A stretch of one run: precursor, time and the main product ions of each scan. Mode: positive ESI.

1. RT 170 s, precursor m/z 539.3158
70.0318	37
86.0293	12
86.0656	25
110.0433	10
116.0434	9
120.0542	16
126.0291	8
127.0608	40
129.0770	24
136.0511	10
143.0573	10
143.0935	10
155.0591	100
156.0607	12
169.1125	38
171.0545	20
175.0875	13
181.0773	7
183.1294	94
184.1314	13
189.0674	13
197.1101	25
211.1271	43
212.1273	7
226.1030	10
226.1376	33
245.1123	11
254.1354	47
268.1520	19
272.1471	34
308.1866	10
329.1710	41
330.1891	17
427.2492	59
428.2521	13
539.3167	68

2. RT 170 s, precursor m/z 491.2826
70.0316	18
116.0435	5
120.0541	5
129.0768	5
136.0511	54
137.0545	6
147.0529	4
169.1121	3
183.1288	5
217.1163	2
226.1382	2
227.0863	3
229.1384	100
230.1415	16
235.1282	17
236.1317	3
244.1142	6
245.1136	10
263.1251	2
426.2301	2

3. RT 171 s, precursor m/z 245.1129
70.0318	12
91.0231	2
98.0304	6
103.0247	6
105.0420	2
111.9991	2
120.0544	50
121.0577	4
125.0462	3
126.0521	3
137.0464	4
148.0520	4
153.0437	12
154.0511	100
155.0550	6
172.0907	18
173.0955	3
217.1160	7
245.1136	7

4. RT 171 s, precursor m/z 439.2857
70.0317	18
86.0656	9
98.0308	8
126.0293	9
129.0771	2
167.0965	2
169.1123	3
183.1293	22
184.1327	3
195.0941	4
211.1264	14
229.1385	100
230.1417	16
263.1248	2
326.1971	66
327.2005	15

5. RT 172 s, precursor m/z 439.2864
70.0318	20
86.0656	10
98.0309	9
126.0293	9
129.0771	3
167.0966	2
169.1123	3
183.1293	20
184.1325	3
195.0943	5
211.1266	13
229.1386	100
230.1419	16
326.1973	62
327.2003	14

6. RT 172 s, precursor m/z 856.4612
115.0596	16
155.0591	6
171.0554	11
181.0772	5
183.1294	14
187.0883	10
189.0675	7
198.1054	11
209.0740	10
213.1061	100
214.1090	11
226.1022	68
227.1042	8
244.1142	7
306.1351	5
323.1614	24
357.1680	19
373.1640	9
391.2269	6
406.2024	29
407.2043	7
408.2547	15
414.1929	7
423.2535	11
434.1984	97
435.2013	22
436.2504	37
437.2527	9
503.2586	5
531.2543	41
532.2573	12
616.3450	30
617.3470	12
644.3402	52
645.3439	21
854.4976	5

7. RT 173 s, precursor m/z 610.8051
70.0317	22
86.0655	16
115.0596	14
116.0436	92
120.0543	17
129.0767	21
136.0511	21
143.0945	12
155.0587	13
169.1121	39
171.0555	21
181.0776	31
183.1293	11
189.0680	25
197.1098	26
213.1068	22
217.1157	10
226.1381	34
227.0865	100
228.0897	17
244.1144	10
245.0826	27
254.1348	8
255.0978	15
283.0950	9
296.1855	14
326.1622	17
328.1548	26
389.2104	14
392.1563	32
425.2142	10
439.2119	13
441.2294	9
553.2709	17
553.7709	13
610.8049	15

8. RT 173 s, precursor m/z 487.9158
70.0318	19
84.0133	4
84.0496	5
116.0439	18
120.0543	9
127.0611	6
129.0769	8
136.0513	4
155.0592	14
167.0604	5
169.1125	100
170.1156	10
175.0986	23
195.0578	6
197.1100	26
213.0701	5
217.1165	7
226.1385	10
227.0864	10
241.0670	7
245.1136	76
246.1170	12
254.1358	5
255.0830	4
338.1252	27
339.1279	5
354.2057	12
369.2284	14
369.7300	7
371.2321	14
409.2021	14
411.2286	17
412.2314	4
428.2562	94
429.2588	20
437.1978	10

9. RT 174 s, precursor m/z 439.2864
70.0317	18
86.0658	10
98.0308	8
126.0292	9
167.0963	2
183.1292	29
184.1325	4
195.0943	4
211.1264	17
212.1293	3
229.1386	100
230.1415	15
326.1972	61
327.2001	14

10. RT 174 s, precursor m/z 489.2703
70.0319	17
84.0133	4
116.0438	8
120.0543	5
127.0610	6
155.0589	14
167.0603	5
169.1125	100
170.1157	12
175.0984	23
195.0576	6
197.1097	26
198.1133	4
213.0693	6
226.1386	7
227.0864	4
241.0667	7
245.1137	43
246.1166	9
254.1354	5
255.0830	4
292.1169	3
338.1252	29
339.1282	6
354.2053	12
369.2283	14
369.7300	7
371.2323	14
409.2018	14
410.2049	4
411.2290	17
412.2318	4
428.2561	92
429.2589	25
430.2618	3
437.1978	10

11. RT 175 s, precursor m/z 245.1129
70.0318	15
91.0240	2
98.0308	18
103.0257	10
111.9993	3
120.0543	84
121.0576	5
126.0537	3
131.0241	2
137.0463	4
148.0521	2
153.0430	13
154.0509	100
155.0542	7
172.0912	18
217.1158	7
245.1129	8

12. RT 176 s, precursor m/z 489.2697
70.0316	19
84.0129	4
84.0491	4
116.0436	15
120.0544	14
127.0611	6
129.0771	10
136.0513	5
155.0586	13
167.0603	5
169.1122	79
170.1153	10
175.0978	18
195.0577	5
197.1097	22
213.1055	7
217.1161	8
226.1386	9
227.0858	7
241.0665	5
245.1133	100
246.1167	20
254.1351	5
263.1250	7
338.1252	17
339.1276	4
354.2054	9
369.2273	7
369.7294	4
371.2324	10
389.2101	4
409.2012	9
411.2281	13
428.2560	64
429.2583	17
437.1984	7

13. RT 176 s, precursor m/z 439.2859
70.0319	21
86.0654	14
98.0307	8
116.0439	2
126.0291	8
129.0768	3
167.0967	3
183.1292	55
184.1325	7
195.0933	4
199.1621	3
211.1262	30
212.1296	4
229.1384	100
230.1414	16
231.1506	3
272.1223	4
315.1666	2
326.1969	60
327.1999	13

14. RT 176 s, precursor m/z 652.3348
70.0318	12
86.0292	3
86.0654	6
115.0600	4
116.0441	3
120.0544	4
127.0607	4
129.0771	5
136.0511	23
137.0544	2
143.0578	3
143.0944	3
155.0589	6
169.1120	3
171.0558	7
183.1293	26
184.1324	3
187.0876	3
189.0676	5
211.1265	37
212.1277	6
226.1024	3
233.1124	14
244.1118	3
261.1089	10
279.1210	100
280.1245	18
286.1273	4
356.1883	4
374.1989	12
375.2014	3
442.1927	12
443.1953	4
471.2562	3
539.2488	4
652.3333	16

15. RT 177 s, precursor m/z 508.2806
70.0318	25
120.0545	26
129.0769	14
130.0609	7
136.0511	84
137.0543	8
147.0206	6
147.0893	21
155.0591	39
183.1295	37
211.1266	7
217.1166	76
218.1197	13
226.1384	18
233.1125	37
234.1151	7
240.1554	12
244.1506	100
245.1133	33
245.1538	15
252.1202	29
261.1093	37
262.1127	7
304.6806	14
305.1817	6
337.2141	81
338.2169	18
365.2101	53
366.2132	13
399.1964	6
408.1852	9
426.7464	16
427.2485	11
454.2980	6
484.2878	12
508.2804	12

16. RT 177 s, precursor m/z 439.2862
70.0318	24
86.0655	14
98.0308	7
116.0439	13
126.0293	7
129.0766	2
183.1293	100
184.1327	14
195.0932	3
211.1264	77
212.1299	13
229.1383	83
230.1415	13
324.2173	8
325.2203	2
326.1972	39
327.2000	9
439.2856	4

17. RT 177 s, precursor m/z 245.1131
70.0317	20
86.0656	8
91.0247	3
98.0309	25
103.0250	11
107.0580	2
111.9993	2
120.0544	96
121.0576	6
125.0435	6
126.0515	5
131.0237	3
137.0446	4
148.0532	3
153.0426	10
154.0510	100
155.0539	8
172.0908	20
197.1088	3
217.1164	6
245.1135	12

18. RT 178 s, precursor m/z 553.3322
70.0319	9
86.0299	2
86.0655	6
110.0441	3
115.0594	2
116.0437	4
120.0547	5
126.0293	4
129.0769	6
136.0511	4
141.0783	4
155.0586	4
155.0957	5
167.0966	2
169.1119	3
171.0558	3
173.0708	2
183.0938	5
183.1296	6
195.0935	5
200.1209	28
201.1240	4
211.1284	3
226.1015	3
226.1392	2
228.1181	7
229.1384	89
230.1413	15
325.1763	3
326.1973	100
327.2007	25
328.2025	3

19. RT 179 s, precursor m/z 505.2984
70.0317	39
84.0497	6
86.0657	7
91.0243	5
119.0226	7
120.0543	26
127.0610	10
129.0768	16
130.0610	9
136.0511	100
137.0540	8
147.0206	5
147.0895	20
155.0590	64
183.1295	50
211.1266	5
217.1165	54
218.1199	7
226.1385	14
229.1385	76
230.1414	12
233.1127	22
240.1552	17
244.1506	69
245.1135	18
245.1540	8
249.1450	10
252.1200	29
261.1094	16
304.6804	5
337.2138	61
338.2172	11
365.2103	30
366.2133	5
399.1960	6
484.2884	8

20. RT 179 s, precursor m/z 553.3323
70.0318	14
86.0654	8
110.0429	5
115.0596	3
116.0436	7
120.0541	7
126.0292	5
127.0609	4
129.0775	8
136.0505	5
141.0784	4
143.0574	3
155.0594	6
155.0953	5
169.1125	6
171.0560	4
173.0721	4
183.0925	4
183.1291	11
195.0936	6
197.1102	7
200.1207	22
201.1063	5
211.1262	11
213.1050	3
226.1016	3
227.0857	3
228.1175	7
229.1386	83
230.1415	11
244.1145	3
247.0961	15
263.1258	15
326.1973	100
327.2005	20
360.1827	9

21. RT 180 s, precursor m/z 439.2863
70.0319	21
86.0657	14
98.0307	6
116.0438	18
126.0292	5
183.1294	100
184.1325	15
211.1266	73
212.1301	12
229.1385	31
230.1414	5
324.2173	7
326.1967	15
327.2004	4
439.2863	4

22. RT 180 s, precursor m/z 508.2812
70.0319	22
86.0655	9
116.0435	5
120.0542	16
127.0615	5
129.0768	10
136.0512	57
137.0543	7
147.0897	10
155.0588	24
183.1295	24
211.1261	6
215.1212	4
217.1164	36
218.1192	6
226.1385	12
229.1384	100
230.1414	18
233.1123	16
240.1550	6
243.1191	8
244.1505	44
245.1127	16
245.1534	7
249.1448	11
252.1197	14
253.1185	5
261.1096	16
304.6806	5
326.1967	6
337.2141	38
338.2172	8
365.2102	25
366.2137	5
426.7476	5
484.2867	5

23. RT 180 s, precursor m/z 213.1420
70.0321	3
72.0113	5
72.0475	34
81.0395	3
84.0495	10
85.0080	6
86.0652	19
98.0309	4
98.0662	6
100.0476	11
113.0071	9
114.0154	5
114.0641	22
126.0653	4
138.1030	6
140.1193	100
141.1222	10
154.0508	4
167.0396	2
168.1161	18
170.0833	2
185.0535	3
185.1453	8
211.1263	2
213.1416	9

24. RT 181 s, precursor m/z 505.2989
70.0319	46
84.0499	11
86.0653	24
91.0243	7
116.0433	11
119.0224	7
120.0543	38
127.0613	15
129.0768	25
136.0512	100
137.0540	9
147.0889	18
155.0590	67
171.0557	13
183.1294	53
197.1089	7
211.1265	8
215.1214	12
217.1166	53
218.1201	9
226.1028	8
226.1383	19
229.1385	87
230.1422	12
233.1129	20
240.1561	16
243.1187	11
244.1506	63
245.1137	19
249.1448	12
252.1195	26
261.1093	14
337.2137	52
338.2166	10
365.2098	28
484.2883	7

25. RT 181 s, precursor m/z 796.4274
70.0321	7
86.0658	7
101.0421	7
136.0509	10
155.0594	6
169.1126	6
171.0554	8
182.0611	4
183.1295	43
184.1333	5
197.1091	4
211.1269	32
212.1286	4
226.1027	4
242.1348	11
244.1145	5
247.0929	7
249.1449	16
254.1359	5
277.1416	14
292.1170	44
293.1020	39
294.1048	7
310.1283	50
311.1325	9
339.1933	59
340.1951	12
374.1998	9
423.2185	6
502.2621	6
503.2511	5
520.2735	100
521.2768	29
522.2805	6
794.4428	4
796.4303	8

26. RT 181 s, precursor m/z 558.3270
70.0318	9
98.0309	2
126.0293	6
166.0653	2
167.0962	2
171.1282	8
195.0938	5
199.1254	5
263.1254	100
264.1287	20
360.1833	91
361.1862	25
362.1890	3

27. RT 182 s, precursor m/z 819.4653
70.0320	3
116.0440	4
169.1126	11
197.1101	5
213.1062	100
214.1093	12
263.1255	3
268.1887	3
292.1179	3
296.1855	5
310.1292	10
312.1808	4
381.2062	20
382.2093	4
395.2582	2
409.2025	53
410.2051	11
411.2093	2
480.2785	14
481.2805	4
508.2740	55
509.2773	17
510.2794	3
579.3491	2
607.3446	21
608.3478	8

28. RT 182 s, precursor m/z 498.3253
70.0319	7
86.0655	7
116.0440	3
120.0551	3
127.0610	49
128.0641	4
129.0770	2
136.0510	4
144.0781	3
155.0590	100
156.0620	10
169.1121	2
183.1294	11
185.1447	4
209.1102	2
211.1261	5
229.1387	3
231.1531	4
240.1552	19
241.1590	4
250.1412	3
268.1519	29
269.1540	4
322.2028	2
339.2298	8
367.2250	4

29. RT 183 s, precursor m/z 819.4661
70.0316	3
116.0436	4
169.1124	13
197.1098	7
213.1061	100
214.1090	12
263.1249	3
268.1884	4
292.1179	3
296.1848	5
310.1292	12
312.1812	4
381.2061	23
382.2088	5
409.2021	55
410.2052	12
411.2106	2
480.2784	13
481.2813	4
508.2740	52
509.2768	15
510.2789	3
579.3488	2
607.3444	20
608.3470	8

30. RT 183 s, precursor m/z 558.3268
70.0317	10
98.0307	2
120.0541	3
126.0293	6
136.0513	4
155.0596	2
166.0651	2
167.0964	3
171.1281	8
183.1293	4
195.0940	5
199.1256	5
217.1169	3
229.1386	3
263.1253	100
264.1284	19
265.1314	2
337.2137	2
360.1832	89
361.1862	26
362.1891	3

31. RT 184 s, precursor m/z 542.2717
70.0317	27
84.0496	14
115.0597	5
120.0542	16
129.0771	18
136.0513	16
155.0591	6
166.0648	12
169.1124	38
181.0770	9
181.1138	5
183.1295	9
195.0938	5
197.1101	19
206.0997	6
208.0789	12
209.0761	6
211.1267	5
215.1222	10
217.1161	12
226.1387	18
233.1132	4
240.1190	7
244.1507	7
245.1132	9
261.1097	5
263.1255	100
264.1284	19
311.1466	4
326.1606	12
341.1727	10
389.2112	4
405.1753	13
510.2531	4
519.2568	8
519.7593	5

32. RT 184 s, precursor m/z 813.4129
70.0317	11
116.0434	7
129.0765	8
155.0594	7
166.0649	13
169.1125	17
171.0552	11
189.0680	9
197.1099	13
213.1062	100
214.1087	7
226.1387	7
244.1141	10
263.1252	93
264.1292	17
312.1809	21
326.1619	11
330.1924	16
341.1732	11
381.2051	13
392.1759	7
405.1729	8
409.2022	39
480.2769	13
482.2924	13
508.2739	64
509.2772	7
588.3050	8
607.3450	30
641.3882	18
649.3021	8
681.8430	9
682.3435	8
780.9159	7
811.4911	17
813.4124	77

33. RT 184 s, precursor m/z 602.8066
70.0318	31
86.0656	24
116.0440	46
120.0545	28
129.0770	27
136.0514	100
155.0595	26
159.0906	48
166.0654	18
169.1127	26
171.0567	17
181.0772	16
183.1296	42
187.0882	30
189.0673	14
197.1099	18
211.1265	35
213.1061	70
217.1166	46
226.1026	19
226.1391	26
227.0868	38
244.1153	14
244.1505	29
245.1131	39
247.0966	16
263.1267	32
279.1227	17
302.1579	20
326.1610	13
326.1982	16
337.2141	28
360.1832	17
365.2118	28
376.1612	14
489.2697	22

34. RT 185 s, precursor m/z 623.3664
70.0318	5
116.0437	9
136.0513	3
155.0591	3
169.1125	2
183.1296	3
197.1094	3
201.1051	3
211.1271	2
213.1060	100
214.1089	13
217.1166	3
245.1134	3
308.1854	3
312.1810	3
337.2135	4
365.2098	4
383.2219	2
409.2382	4
477.9864	4
484.2880	3
512.2844	3
537.3008	4
540.0042	11
558.0142	3
608.3767	3
620.3407	4

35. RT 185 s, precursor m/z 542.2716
70.0318	29
84.0494	14
86.0658	9
116.0434	5
120.0543	17
129.0770	22
136.0514	20
155.0593	6
166.0646	12
169.1125	35
181.0772	10
183.1291	10
195.0942	6
197.1101	17
200.1203	8
208.0784	6
209.0752	7
211.1269	7
215.1220	14
217.1163	14
226.1378	20
229.1384	6
240.1185	5
244.1134	5
244.1499	5
245.1130	9
261.1107	5
263.1251	100
264.1284	18
326.1616	12
337.2140	5
341.1726	10
360.1851	6
405.1745	11
519.2560	6
519.7592	5

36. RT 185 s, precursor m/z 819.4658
70.0320	5
116.0437	5
155.0586	4
169.1124	13
171.0555	5
183.1299	3
189.0679	3
197.1102	6
213.1061	100
214.1086	12
226.1019	3
244.1143	3
263.1256	3
266.1010	3
268.1891	4
286.1274	3
292.1175	3
296.1852	5
310.1290	9
312.1816	4
341.1739	4
351.1942	9
379.1900	6
381.2060	21
382.2078	4
409.2019	55
410.2049	11
450.2657	3
478.2620	7
480.2784	15
481.2794	4
508.2732	58
509.2773	16
510.2797	4
607.3434	21
608.3483	8

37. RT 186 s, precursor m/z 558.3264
70.0319	12
86.0655	4
110.0438	2
116.0439	2
120.0541	6
126.0299	5
127.0611	2
129.0767	5
136.0513	5
155.0589	3
166.0643	3
167.0966	2
169.1114	3
171.0548	3
171.1279	9
183.0556	2
183.1289	7
195.0931	6
197.1096	3
199.1250	4
200.0842	7
206.0996	28
207.1020	5
211.1268	2
217.1158	3
229.1387	14
230.1419	2
263.1252	100
264.1289	18
265.1315	2
305.1739	4
327.1972	2
360.1831	85
361.1863	26
362.1885	3

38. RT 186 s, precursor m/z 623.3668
70.0318	6
116.0438	9
155.0591	3
169.1128	2
183.1295	2
197.1100	3
211.1271	2
213.1061	100
214.1090	13
217.1167	3
245.1129	3
263.1254	2
308.1857	3
312.1801	3
337.2149	3
365.2106	4
383.2210	2
409.2388	4
477.9855	4
484.2885	3
512.2838	3
537.3013	5
540.0045	11
558.0157	3
620.3395	4

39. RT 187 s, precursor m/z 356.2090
69.0356	3
70.0313	6
72.0465	4
84.0125	28
84.0491	6
86.0656	100
87.0690	5
98.0681	3
110.0426	8
120.0536	11
124.0494	3
128.0841	3
129.0407	52
129.0757	7
130.0419	7
132.0771	22
136.0509	4
140.0850	3
146.0742	3
152.0852	3
169.1129	14
170.0393	3
173.1071	4
181.0574	5
183.0745	3
183.1291	4
195.1289	3
197.1093	100
198.1103	8
199.0700	4
201.1039	3
225.1068	3
229.1382	6
239.0671	3
327.0831	3
354.1674	3

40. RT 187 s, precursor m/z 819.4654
70.0319	9
86.0654	5
116.0439	7
120.0542	5
129.0763	5
155.0587	6
169.1126	15
171.0553	8
183.1291	7
189.0677	4
197.1096	9
213.1059	100
214.1090	11
226.1034	5
226.1390	4
244.1144	6
263.1260	14
266.0998	5
268.1876	5
296.1851	6
310.1292	9
312.1803	4
351.1939	15
379.1898	7
381.2059	20
382.2089	5
409.2019	50
410.2046	11
478.2626	7
480.2772	14
481.2810	4
491.2238	4
508.2735	50
509.2763	13
607.3441	15
608.3475	7

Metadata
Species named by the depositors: Skin microbe isolates
MS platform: impact HD
Study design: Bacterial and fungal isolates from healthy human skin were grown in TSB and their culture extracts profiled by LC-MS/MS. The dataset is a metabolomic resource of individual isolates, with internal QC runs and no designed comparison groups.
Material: culture extract of skin isolate
Extract: SPE HLB, 100% MeOH elution
Medium: TSB
Setting: human skin isolate
Data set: Human Skin Microbiome Isolates
Keywords: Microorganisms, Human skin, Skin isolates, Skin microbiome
